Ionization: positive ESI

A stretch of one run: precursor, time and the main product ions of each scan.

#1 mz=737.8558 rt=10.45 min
99.0802 | 95; 115.0761 | 77; 233.1760 | 55; 247.8234 | 62; 286.8611 | 77; 323.9077 | 59; 325.2190 | 67; 408.2561 | 60; 409.2654 | 100; 437.2890 | 66; 438.2751 | 71; 525.3561 | 51; 554.3781 | 60; 583.3885 | 62; 660.3083 | 55; 698.9736 | 52; 734.0286 | 65; 734.8516 | 55; 735.1555 | 92; 735.3087 | 85; 735.4897 | 66; 736.1812 | 56

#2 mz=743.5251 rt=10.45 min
87.0409 | 17; 117.0883 | 26; 175.1295 | 29; 306.1962 | 19; 438.2978 | 20; 447.3004 | 20; 467.3134 | 20; 467.9834 | 17; 505.3318 | 32; 563.3875 | 28; 712.0272 | 18; 713.2145 | 17; 738.4929 | 19; 740.1701 | 100; 740.2357 | 24; 740.2830 | 28; 740.5049 | 87; 740.7444 | 44; 740.8372 | 59; 741.1695 | 48; 741.5204 | 18; 741.8434 | 48

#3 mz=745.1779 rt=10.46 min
117.0906 | 3; 157.1233 | 1; 166.1284 | 1; 186.1304 | 1; 247.8394 | 1; 267.1784 | 2; 305.8615 | 1; 389.2533 | 1; 505.3359 | 1; 526.3589 | 1; 563.3874 | 3; 583.3925 | 1; 679.4590 | 2; 724.5460 | 1; 725.4992 | 2; 725.8364 | 1; 741.1712 | 1; 741.5046 | 2; 742.8643 | 3; 743.3749 | 1; 743.5125 | 3; 745.1774 | 100

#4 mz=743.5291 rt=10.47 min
99.0779 | 20; 101.0965 | 29; 273.1872 | 29; 291.2155 | 18; 347.2470 | 17; 389.2545 | 17; 439.3172 | 17; 467.3134 | 17; 670.4608 | 20; 679.4512 | 17; 725.7109 | 24; 725.8353 | 30; 737.5063 | 18; 739.8660 | 20; 740.0019 | 24; 740.1736 | 50; 740.2375 | 25; 740.5065 | 92; 740.8408 | 100; 741.1733 | 44; 741.5170 | 52; 743.5239 | 26

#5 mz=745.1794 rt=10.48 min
175.1358 | 1; 209.1372 | 1; 215.1504 | 2; 244.1602 | 1; 337.2377 | 1; 364.2583 | 1; 496.3340 | 1; 563.3804 | 1; 564.3725 | 1; 640.9326 | 1; 726.1697 | 1; 726.5103 | 1; 737.5070 | 2; 740.8610 | 1; 741.1821 | 1; 741.5009 | 1; 742.5003 | 1; 743.0300 | 1; 743.1956 | 2; 743.5187 | 4; 743.6639 | 1; 745.1795 | 100

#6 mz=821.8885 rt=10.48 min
233.1796 | 39; 331.2359 | 33; 351.2278 | 38; 381.2455 | 33; 518.3385 | 33; 635.9342 | 34; 706.1143 | 34; 706.7165 | 39; 734.7156 | 43; 745.8377 | 38; 759.5027 | 59; 764.1562 | 40; 769.1629 | 34; 779.2271 | 40; 781.9404 | 39; 793.5334 | 46; 817.5720 | 44; 817.8880 | 45; 818.2129 | 100; 818.4894 | 38; 819.5796 | 71; 820.2994 | 63

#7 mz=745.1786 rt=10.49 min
101.0948 | 2; 117.0865 | 2; 186.1236 | 1; 215.1443 | 2; 247.8295 | 1; 255.1545 | 1; 273.1908 | 1; 325.2289 | 1; 363.9073 | 1; 387.2312 | 1; 389.2555 | 1; 409.7685 | 1; 467.3026 | 1; 554.3773 | 1; 584.4018 | 1; 621.4236 | 1; 719.4682 | 1; 725.4908 | 2; 737.4969 | 2; 743.1993 | 2; 743.5128 | 3; 745.1786 | 100

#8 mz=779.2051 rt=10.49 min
215.1447 | 12; 247.9941 | 11; 407.9508 | 12; 431.2786 | 10; 495.8027 | 11; 725.4973 | 10; 726.1522 | 16; 726.4914 | 16; 759.1521 | 12; 759.4979 | 18; 759.5187 | 16; 759.8858 | 10; 760.1959 | 13; 774.8647 | 17; 775.1945 | 100; 775.5254 | 35; 775.8729 | 11; 776.0557 | 24; 776.5477 | 12; 777.5536 | 14; 777.6551 | 14; 779.1997 | 37
